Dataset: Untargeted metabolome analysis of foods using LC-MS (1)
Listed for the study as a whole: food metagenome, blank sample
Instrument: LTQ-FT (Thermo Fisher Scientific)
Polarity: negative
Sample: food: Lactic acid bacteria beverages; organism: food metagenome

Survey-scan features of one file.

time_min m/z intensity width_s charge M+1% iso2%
33.97 789.135 4.2e3 29 - - -
33.97 424.927 3.6e3 21 - - -
33.97 876.461 3.6e3 12 1 41 -
33.97 736.276 3.5e3 12 2 46 -
34.01 841.478 5.8e3 15 1 33 -
34.01 1027.568 4.6e3 18 - - -
34.05 840.425 5.9e3 13 1 42 -
34.05 629.308 5.1e3 13 - - -
34.09 1237.606 1.4e4 13 1 53 19
34.09 734.862 4.2e3 13 2 66 -
34.14 981.914 1.6e4 14 2 82 -
34.14 672.336 8.4e3 16 1 42 30
34.14 613.792 5.8e3 17 - - -
34.14 690.514 5.5e3 17 - - -
34.14 789.155 4.3e3 8 - - -
34.18 554.749 1.8e4 11 - - -
34.18 1029.474 1.7e4 17 1 47 12
34.18 912.432 1.3e4 14 1 46 15
34.23 916.442 8.6e3 16 1 34 -
34.28 1181.502 1.3e4 11 2 108 -
34.28 387.114 7.1e3 67 - - -
34.28 739.841 3.7e3 22 2 71 -
34.32 449.160 1.2e4 29 1 15 -
34.32 548.320 1.1e4 14 1 29 -
34.32 594.325 3.8e3 14 - - -
34.36 1100.500 1.6e4 11 1 43 17
34.36 836.365 4.3e3 14 2 89 -
34.41 613.759 4.4e3 29 - - -
34.41 928.478 4.2e3 16 1 59 -
34.41 1058.562 3.6e3 11 1 50 -
34.46 1075.553 2.2e4 16 1 54 17
34.46 1379.692 3.7e3 32 - - -
34.50 671.325 8.3e3 16 - - -
34.50 584.294 6.7e3 16 - - -
34.54 865.514 1.8e4 16 1 52 13
34.59 843.337 5.0e3 13 1 34 -
34.59 722.299 4.0e3 18 - - -
34.63 948.452 2.1e4 13 1 46 10
34.63 361.114 1.8e4 24 1 19 12
34.63 913.345 1.4e4 16 1 39 10
34.63 181.051 8.1e3 21 1 15 -
34.63 952.474 7.9e3 18 1 48 -
34.63 523.167 7.6e3 26 1 24 -
34.63 742.331 5.7e3 16 2 75 -
34.63 793.335 5.3e3 18 1 37 -
34.63 658.815 3.9e3 18 2 79 -
34.63 690.474 3.9e3 32 - - -
34.67 983.468 2.5e4 18 1 41 12
34.67 1008.582 1.1e4 13 1 58 26
34.67 181.050 1.0e4 26 1 12 -
34.67 827.853 8.5e3 16 2 69 -
34.67 825.392 4.2e3 13 2 97 -
34.72 567.277 2.3e4 18 1 23 -
34.72 843.435 7.3e3 13 1 44 -
34.72 690.507 6.1e3 49 - - -
34.72 789.148 4.5e3 19 - - -
34.81 839.404 4.8e3 13 1 48 -
34.85 1156.586 1.7e4 16 1 52 19
34.85 786.398 1.5e4 13 1 29 -
34.85 1134.542 1.2e4 22 1 56 25
34.85 835.372 8.5e3 16 1 31 -
34.85 779.841 4.4e3 13 2 94 -
34.85 784.423 3.9e3 13 1 43 -
34.90 766.425 6.0e3 16 1 41 -
34.90 577.789 5.0e3 13 - - -
34.90 698.323 4.1e3 14 - - -
34.94 561.277 1.7e4 19 1 25 -
34.94 978.932 7.4e3 22 2 107 -
34.99 822.328 9.3e3 14 1 35 -
34.99 746.826 4.6e3 16 2 69 -
35.03 836.364 8.4e3 14 2 80 -
35.03 863.353 4.7e3 17 2 106 -
35.03 690.478 4.6e3 14 - - -
35.08 1012.477 4.0e3 22 1 57 -
35.08 613.754 4.0e3 17 - - -
35.13 885.925 1.4e4 20 2 87 -
35.13 1190.580 5.7e3 14 1 57 -
35.13 552.401 4.2e3 14 - - -
35.13 594.786 3.7e3 11 - - -
35.17 1033.494 2.0e4 14 1 42 14
35.17 1398.639 8.4e3 17 1 66 23
35.17 738.815 6.7e3 25 2 79 -
35.17 908.928 5.3e3 14 2 83 -
35.17 951.370 4.9e3 14 1 41 -
35.17 1262.565 3.7e3 22 1 64 -
35.22 1286.629 1.0e4 37 1 70 31
35.22 642.810 1.0e4 17 2 65 -
35.22 718.413 6.5e3 14 1 38 -
35.22 1448.677 4.4e3 14 1 53 -
35.22 659.301 3.5e3 17 2 54 -
35.27 1164.517 8.8e3 17 1 44 -
35.27 613.789 5.8e3 54 - - -
35.27 802.412 3.7e3 14 - - -
35.31 734.802 2.8e4 14 2 63 -
35.31 626.315 9.8e3 14 1 24 -
35.31 995.361 4.9e3 31 1 42 -
35.36 431.203 4.2e3 17 1 22 -
35.40 972.489 1.5e4 20 1 47 32
35.40 995.495 7.4e3 42 1 51 19
35.40 1269.640 5.5e3 17 1 71 -
